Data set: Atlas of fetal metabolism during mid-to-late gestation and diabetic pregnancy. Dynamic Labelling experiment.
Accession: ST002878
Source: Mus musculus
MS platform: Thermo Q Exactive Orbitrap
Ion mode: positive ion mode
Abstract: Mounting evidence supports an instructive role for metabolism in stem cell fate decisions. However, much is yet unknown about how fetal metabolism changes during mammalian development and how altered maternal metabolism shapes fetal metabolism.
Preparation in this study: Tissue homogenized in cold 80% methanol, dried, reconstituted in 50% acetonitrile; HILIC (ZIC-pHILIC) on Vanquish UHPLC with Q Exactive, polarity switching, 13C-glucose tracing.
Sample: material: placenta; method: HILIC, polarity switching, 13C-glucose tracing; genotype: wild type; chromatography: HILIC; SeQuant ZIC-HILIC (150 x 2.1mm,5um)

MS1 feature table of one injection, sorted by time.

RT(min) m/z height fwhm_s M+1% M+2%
0.74 95.0857 8.5e4 33 - -
0.97 95.0857 8.2e4 20 - -
1.53 504.3214 2.7e5 10 34 -
1.53 487.2949 8.7e4 10 - -
1.74 310.3088 1.7e6 15 20 -
1.74 153.1268 2.2e5 15 - -
1.74 97.1002 1.7e5 12 - -
1.74 95.0855 1.5e5 32 - -
1.74 170.1169 1.4e5 15 - -
1.74 135.0800 1.0e5 28 - -
1.79 282.2779 4.7e8 12 20 2
1.79 280.2626 8.0e7 12 19 5
1.79 563.5486 7.3e7 12 39 9
1.79 256.2625 3.2e7 12 17 1
1.79 284.2934 1.7e7 12 19 2
1.79 561.5331 1.6e7 12 40 -
1.79 265.2516 1.2e7 12 19 1
1.79 263.2360 1.1e7 12 18 -
1.79 537.5333 1.0e7 12 35 5
1.79 247.2411 4.2e6 12 19 -
1.79 245.2255 3.0e6 12 23 -
1.79 278.2471 2.7e6 12 14 21
1.79 387.1786 2.4e6 12 28 -
1.79 304.2596 2.3e6 12 20 -
1.79 298.2727 2.1e6 12 16 -
1.79 302.2439 1.8e6 12 16 -
1.79 296.2569 1.4e6 15 18 -
1.79 198.1846 1.3e6 12 12 -
1.79 184.1689 1.2e6 12 - -
1.79 559.5175 1.2e6 12 35 -
1.79 212.2001 1.1e6 12 15 -
1.79 320.2542 1.1e6 12 - -
1.79 782.5659 1.0e6 15 46 -
1.79 170.1533 1.0e6 12 9 -
1.79 535.5176 9.9e5 12 - -
1.79 70.5688 9.2e5 12 - -
1.79 156.1378 9.0e5 12 - -
1.79 226.2158 8.8e5 12 14 -
1.79 142.1222 8.5e5 12 8 -
1.79 758.5660 8.2e5 15 51 -
1.79 240.2314 6.7e5 12 19 -
1.79 149.1320 6.4e5 12 - -
1.79 135.1164 5.7e5 12 - -
1.79 118.0649 5.6e5 12 - -
1.79 163.1475 5.3e5 12 - -
1.79 591.5801 5.3e5 12 - -
1.79 114.0912 5.2e5 15 - -
1.79 404.2050 5.1e5 12 - -
1.79 105.0698 5.0e5 9 - -
1.79 312.3241 4.6e5 12 - -
1.79 760.5807 4.4e5 18 40 18
1.79 786.5973 4.4e5 18 45 23
1.79 210.1846 4.4e5 12 - -
1.79 806.5657 4.2e5 15 42 -
1.79 810.5969 4.1e5 18 59 18
1.79 121.1010 4.1e5 12 - -
1.79 123.1166 4.0e5 12 - -
1.79 224.2001 3.9e5 12 - -
1.79 128.1066 3.9e5 12 - -
1.79 83.0848 3.7e5 12 - -
1.79 71.0852 3.7e5 12 - -
1.79 734.5660 3.7e5 18 41 -
1.79 808.5803 3.2e5 15 40 -
1.79 261.2208 3.1e5 15 - -
1.79 72.0440 3.1e5 12 - -
1.79 175.1476 3.0e5 12 - -
1.79 179.1788 2.9e5 12 - -
1.79 182.1533 2.9e5 12 - -
1.79 111.0804 2.9e5 12 - -
1.79 165.1632 2.8e5 12 - -
1.79 177.1631 2.7e5 12 - -
1.79 254.2469 2.7e5 15 - -
1.79 732.5503 2.5e5 15 44 -
1.79 137.1320 2.5e5 12 - -
1.79 196.1689 2.4e5 12 - -
1.79 107.0854 2.3e5 12 - -
1.79 482.3222 2.3e5 15 - -
1.79 191.1788 2.3e5 12 - -
1.79 167.1425 2.2e5 12 - -
1.79 139.1113 2.2e5 12 - -
1.79 161.1318 2.2e5 12 - -
1.79 151.1476 2.2e5 12 - -
1.79 147.1163 2.1e5 12 - -
1.79 125.0958 2.0e5 12 - -
1.79 181.1580 2.0e5 12 - -
1.79 70.8196 1.9e5 12 - -
1.79 780.5497 1.9e5 15 45 -
1.79 70.0650 1.8e5 12 - -
1.79 100.0757 1.7e5 12 - -
1.79 226.1794 1.7e5 12 - -
1.79 168.1377 1.6e5 12 - -
1.79 133.1007 1.5e5 12 - -
1.79 195.1737 1.5e5 12 - -
1.79 756.5488 1.4e5 15 65 -
1.79 189.1631 1.4e5 12 - -
1.79 119.0853 1.4e5 12 - -
1.79 179.1424 1.3e5 12 - -
1.79 207.1737 1.3e5 12 - -
1.79 834.5957 1.3e5 12 54 -
1.79 238.2159 1.3e5 12 - -
1.79 193.1581 1.2e5 15 - -
1.79 270.2785 1.2e5 12 - -
1.79 121.0646 1.1e5 12 - -
1.79 97.0649 1.0e5 15 - -
1.79 154.1221 9.8e4 12 - -
1.79 137.0956 9.6e4 21 - -
1.79 151.1112 8.5e4 18 - -
1.79 86.0593 8.5e4 12 - -
1.79 111.1168 8.4e4 18 - -
1.79 833.5822 8.3e4 15 - -
1.79 81.0688 8.2e4 12 - -
1.84 228.2314 3.8e6 12 13 -
1.84 200.2003 2.4e6 9 - -
1.84 703.5717 1.4e6 12 41 10
1.84 294.2412 6.4e5 15 19 -
1.84 297.2890 5.6e5 12 - -
1.84 283.1166 5.3e5 12 - -
1.84 701.5552 3.9e5 12 - -
1.84 316.2831 3.7e5 9 - -
1.84 83.0848 2.8e5 15 - -
1.84 292.2253 2.3e5 18 - -
1.84 158.1535 2.1e5 18 - -
1.84 276.2312 1.7e5 12 - -
1.84 119.0490 1.6e5 15 - -
1.84 279.2307 1.2e5 15 - -
1.84 165.1269 1.0e5 15 - -
1.84 172.1156 8.2e4 45 - -
1.89 524.3692 7.0e6 9 30 -
1.89 426.3561 1.5e6 9 - -
1.89 163.1323 1.4e6 9 - -
1.89 544.3375 1.3e6 9 - -
1.89 424.3404 1.0e6 9 - -
1.89 428.3723 6.3e5 9 - -
1.89 107.0703 3.1e5 18 - -
1.89 123.0802 1.1e5 21 - -
1.94 496.3379 1.7e7 12 27 -
1.94 400.3407 2.7e6 9 24 -
1.94 372.3094 1.9e6 9 - -
1.94 520.3382 1.8e6 12 - -
1.94 522.3540 1.2e6 9 - -
1.94 546.3512 9.0e5 9 - -
1.94 172.1326 8.5e5 12 9 -
1.94 104.1071 5.3e5 12 - -
1.94 155.1061 4.2e5 12 - -
1.94 212.1638 1.7e5 12 - -
1.94 173.1167 1.4e5 9 - -
1.94 180.1014 1.2e5 9 - -
1.94 184.0726 8.8e4 16 - -
1.99 370.2938 1.0e6 9 - -
1.99 347.2203 3.1e5 9 - -
1.99 217.1540 2.1e5 9 - -
1.99 158.1171 2.1e5 13 - -
1.99 345.2044 1.3e5 9 - -
1.99 166.0858 1.2e5 10 - -
1.99 239.1381 1.2e5 40 - -
1.99 204.1224 1.1e5 10 - -
1.99 135.1012 9.7e4 16 - -
2.04 184.1327 2.0e6 10 - -
2.04 170.1171 1.1e6 13 - -
2.04 203.1385 6.2e5 10 - -
2.04 190.0493 4.1e5 13 - -
2.04 99.0555 1.8e5 10 - -
2.04 167.1062 1.7e5 13 - -
2.04 328.2468 1.7e5 13 - -
2.04 152.0702 1.4e5 13 - -
2.04 190.1068 1.2e5 13 - -
2.04 153.0906 1.2e5 13 - -
2.04 144.1015 1.2e5 13 - -
2.04 116.0705 1.1e5 10 - -
2.04 160.0964 1.0e5 16 - -
2.04 86.0967 1.0e5 22 - -
2.04 349.2358 8.4e4 10 - -
2.04 166.0971 8.4e4 10 - -
2.04 149.0957 8.3e4 13 - -
2.10 212.0943 5.5e6 37 7 4
2.10 234.0762 9.5e5 26 6 4
2.10 171.1122 6.6e5 48 - -
2.10 304.2105 4.2e5 10 15 -
2.10 118.0861 1.5e5 60 - -
2.15 258.1689 1.9e5 27 16 -
2.15 194.0840 1.3e5 43 - -
2.15 274.9091 1.1e5 37 - -
2.21 220.1171 1.6e6 17 10 1
2.21 242.0988 2.4e5 17 10 -
2.21 302.1948 2.1e5 27 15 -
2.21 234.9168 1.4e5 37 - -
2.26 181.0254 1.5e5 14 - -
2.38 298.0955 4.5e5 24 11 3
2.61 123.0588 1.4e5 17 - -
2.67 123.0550 2.0e7 21 7 -
2.67 124.0521 1.6e5 21 7 -
2.67 154.0493 1.3e5 28 7 -
2.78 153.0653 1.0e6 27 8 -
2.84 95.0857 8.3e4 60 - -
2.90 113.1154 3.5e5 20 - -
2.96 246.1689 5.9e5 58 12 1
2.96 134.0266 3.4e5 44 5 -
2.96 191.0478 2.7e5 55 7 4
2.96 142.0858 1.1e5 30 9 -
2.96 88.0218 8.8e4 44 - -
3.07 240.1008 2.1e5 30 17 -
3.12 151.0609 8.8e4 30 6 -
3.23 232.1534 8.4e5 47 12 -
3.23 202.1794 1.0e5 23 11 -
3.34 121.0839 1.5e5 20 4 -
3.40 268.1028 1.1e6 30 11 2
3.45 141.0653 1.8e5 60 6 -
3.45 114.0548 1.3e5 57 6 3
3.51 121.0839 1.1e5 23 - -
3.56 276.1793 6.3e5 56 14 2
3.67 136.0613 4.2e5 23 5 -
3.67 130.0495 1.2e5 17 - -
3.73 95.0857 8.3e4 89 - -
3.78 138.0545 1.8e5 10 - -
3.78 204.0430 1.7e5 39 6 -
3.84 120.0805 1.6e7 13 2 -
3.84 166.0856 1.4e7 13 10 -
3.84 114.0660 2.7e6 26 4 -
3.84 210.0493 3.8e5 13 8 -
3.84 149.0592 3.0e5 13 - -
3.84 193.0940 2.1e5 13 - -
3.84 118.0861 1.1e5 16 - -
3.84 137.0453 1.0e5 23 - -
3.84 228.0968 8.5e4 26 13 -
3.89 218.1378 2.6e6 46 23 5
3.89 166.0718 2.5e5 26 7 -
3.89 145.0490 1.7e5 9 - -
3.89 158.1098 1.2e5 23 - -
4.00 158.1170 1.7e7 33 8 -
4.00 198.0865 9.2e4 36 - -
4.05 138.0545 3.1e5 23 8 -
4.05 118.0861 1.6e5 22 - -
4.05 241.1535 1.3e5 55 14 -
4.05 158.1109 1.1e5 26 - -
4.05 318.1895 9.5e4 52 22 -
4.10 137.0454 6.5e6 16 5 -
4.10 84.0447 2.8e5 20 - -
4.10 112.0505 1.5e5 46 - -
4.10 158.1117 1.1e5 13 - -
4.10 138.0424 9.2e4 16 - -
4.16 159.0271 9.4e5 23 6 -
4.16 175.0010 2.0e5 26 - -
4.16 255.0898 1.0e5 32 - -
4.16 200.1275 1.0e5 29 12 -
4.21 162.0754 1.1e7 19 7 1
4.21 130.0496 2.1e6 19 7 2
4.21 116.0705 1.7e6 19 6 -
4.21 145.0490 9.9e5 16 6 -
4.21 209.0912 4.9e5 20 11 -
4.21 112.0505 2.7e5 16 - -
4.21 192.0648 2.7e5 20 12 -
4.21 184.0573 2.3e5 16 - -
4.21 206.0392 1.6e5 19 - -
4.21 144.0653 9.6e4 19 - -
4.21 144.0930 8.5e4 19 - -
4.21 136.0752 8.2e4 20 - -
4.27 234.0760 7.9e5 42 7 4
4.27 250.0499 4.3e5 23 - -
4.27 217.0673 3.8e5 23 9 -
4.27 144.1062 2.0e5 19 - -
4.27 119.0892 1.5e5 10 - -
4.32 132.1015 6.0e6 23 7 -
4.32 86.0967 2.2e6 32 6 -
4.32 262.1637 1.7e6 36 13 -
4.32 145.0987 1.7e5 26 - -
4.32 205.1197 1.4e5 10 - -
4.32 178.0856 1.1e5 29 - -
4.38 144.1014 4.6e7 29 8 -
4.38 204.1123 4.5e5 28 - -
4.38 113.1153 3.6e5 97 - -
4.38 204.1303 3.3e5 19 - -
4.38 88.0759 9.8e4 45 - -
4.43 204.1223 6.4e7 31 12 16
4.43 144.0960 2.6e5 26 - -
4.43 186.1117 2.2e5 19 - -
4.43 85.0288 1.8e5 28 - -
4.43 85.0277 1.7e5 31 - -
4.48 150.0578 1.5e6 22 7 -
4.48 291.0686 4.6e5 13 - -
4.48 307.0424 4.6e5 9 - -
4.48 204.1144 3.4e5 28 - -
4.48 114.0912 2.1e5 173 - -
4.48 283.1616 1.6e5 13 - -
4.48 204.1094 1.5e5 32 - -
4.48 76.0761 1.4e5 22 - -
4.53 120.0901 1.8e6 13 - -
4.53 133.0314 9.0e5 22 - -
4.53 104.0529 3.5e5 19 - -
4.53 118.0975 2.6e5 41 - -
4.53 269.0868 9.8e4 22 - -
4.59 261.1797 9.5e5 12 - -
4.59 118.0720 5.0e5 38 - -
4.59 193.1540 2.2e5 15 - -
4.59 117.9832 1.2e5 22 - -
4.64 140.0677 2.3e6 31 5 -
4.64 118.1020 3.4e5 25 - -
4.64 118.0956 3.1e5 31 - -
4.64 118.0655 1.1e5 34 - -
4.64 205.1182 9.1e4 28 - -
4.69 118.0905 4.4e6 34 4 52
4.69 118.0895 2.5e6 34 7 93
4.69 321.2005 1.9e6 19 18 17
4.69 118.0804 1.6e6 34 - -
4.69 118.0789 6.0e5 38 - -
4.74 257.1459 5.0e6 31 10 -
4.74 118.0816 3.6e6 19 - -
4.74 188.0699 1.6e6 19 12 -
4.74 118.0929 8.2e5 34 - -
4.74 205.0963 7.0e5 19 20 -
4.74 374.2242 4.4e5 25 18 -
4.74 79.0216 1.7e5 180 - -
4.79 235.1642 4.6e7 25 10 1
4.79 119.0832 2.1e6 34 5 -
4.79 118.0917 1.4e6 34 12 8
4.79 491.3030 1.2e6 25 26 -
4.79 118.0760 3.5e5 28 - -
4.79 352.2424 3.2e5 22 - -
4.79 236.1616 3.2e5 25 - -
4.79 118.0673 1.9e5 34 - -
4.79 176.0911 1.2e5 16 - -
4.84 118.0860 5.5e8 34 0 -
4.84 119.0893 3.1e7 34 7 1
4.84 156.0415 1.5e6 28 5 10
4.84 507.2768 2.3e5 19 - -
4.84 390.1979 1.3e5 16 - -
4.90 118.0826 4.3e6 12 3 3
4.90 273.1197 1.2e6 25 13 6
4.95 118.1003 4.2e5 25 - -
4.95 365.2263 1.0e5 28 - -
5.00 248.1482 5.5e6 19 10 2
5.10 138.0545 7.9e6 19 8 -
5.10 144.9270 2.6e5 42 - -
5.10 186.1118 8.2e4 10 - -
5.16 115.0502 7.8e5 23 5 -
5.16 133.0604 5.7e5 16 4 -
5.16 166.0857 4.6e5 26 9 -
5.16 234.0760 2.8e5 30 - -
5.16 90.0552 2.4e5 20 - -
5.16 162.1118 1.1e5 26 7 -
5.16 204.0860 9.6e4 23 9 -
5.21 170.0918 1.9e6 20 8 1
5.21 72.0812 8.1e5 14 7 -
5.21 124.0867 3.2e5 16 6 -
5.27 212.0942 5.1e6 50 7 5
5.27 104.0707 1.2e6 23 4 -
5.27 72.0812 9.4e5 20 6 -
5.27 112.0506 2.7e5 17 5 4
5.27 282.0474 8.7e4 23 10 -
5.32 250.0499 8.6e5 56 7 7
5.32 148.0963 2.1e5 30 5 -
5.38 188.1274 2.8e5 27 8 -
5.38 160.9008 2.8e5 33 - -
5.44 130.0859 5.7e5 23 7 -
5.44 176.8747 1.5e5 21 - -
5.44 190.0119 1.5e5 20 - -
5.44 121.0315 1.3e5 23 - -
5.56 182.0806 2.2e6 13 10 -
5.56 176.1275 1.4e6 27 9 6
5.56 136.0752 1.1e6 17 9 -
5.56 165.0541 1.0e6 13 9 -
5.56 123.0438 4.8e5 13 8 -
5.56 119.0489 3.0e5 13 7 -
5.56 166.0717 2.6e5 20 5 -
5.56 147.0435 1.8e5 17 - -
5.56 203.1383 1.7e5 30 10 -
5.56 216.1222 1.1e5 33 13 -
5.60 234.1326 2.2e5 27 18 -
5.60 240.1080 1.6e5 20 - -
5.60 116.0654 1.6e5 23 - -
5.60 166.0527 1.6e5 17 - -
5.60 114.0913 1.5e5 35 10 -
5.60 88.0760 9.8e4 56 - -
5.66 70.0656 5.7e5 20 10 3
5.66 192.1223 1.9e5 27 13 -
5.66 189.1227 1.8e5 20 - -
5.72 116.0705 3.7e7 23 0 1
5.72 118.0860 3.1e7 23 0 -
5.72 117.0738 2.2e6 23 12 4
5.72 119.0893 1.7e6 20 8 -
5.72 204.1223 1.5e6 20 11 14
5.72 112.8958 1.3e6 16 - -
5.72 70.0656 8.5e5 13 7 2
5.72 235.1643 7.4e5 13 13 -
5.72 144.1014 5.9e5 16 8 -
5.72 152.0562 5.7e5 16 4 -
5.72 114.8928 3.7e5 16 - -
5.72 284.0977 2.8e5 13 - -
5.72 322.0534 2.0e5 16 10 -
5.72 158.1171 1.9e5 26 - -
5.72 96.9220 1.7e5 20 - -
5.72 194.0839 1.3e5 53 - -
5.72 138.0545 1.0e5 19 - -
5.72 224.1119 1.0e5 16 23 -
5.72 175.0571 8.8e4 13 - -
5.77 116.0671 2.3e5 13 4 -
5.77 118.0824 1.8e5 23 - -
5.77 247.0567 1.3e5 16 - -
5.77 117.0676 1.2e5 19 - -
5.82 160.0963 1.9e6 26 7 -
5.82 146.0806 6.9e5 16 7 -
